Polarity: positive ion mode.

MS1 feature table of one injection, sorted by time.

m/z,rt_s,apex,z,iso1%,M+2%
241.979,703,3.6e3,-,-,-
218.974,704,4.5e3,-,-,-
257.979,704,5.2e3,-,-,-
273.951,705,1.2e4,-,-,-
220.026,705,4.7e3,-,-,-
130.015,705,3.7e3,-,-,-
237.077,706,4.4e3,-,-,-
255.942,706,8.9e3,-,-,-
261.898,706,3.6e3,-,-,-
219.899,709,3.8e3,-,-,-
279.910,710,4.1e3,-,-,-
184.001,711,6.1e3,-,-,-
172.956,711,5.2e3,-,-,-
167.012,712,1.3e4,-,-,-
112.978,712,5.9e3,-,-,-
218.977,712,5.5e3,-,-,-
129.979,712,4.3e3,-,-,-
231.907,713,4.0e3,-,-,-
239.966,713,3.9e3,-,-,-
257.975,714,5.5e3,-,-,-
279.092,715,5.1e3,-,-,-
257.975,717,5.4e3,-,-,-
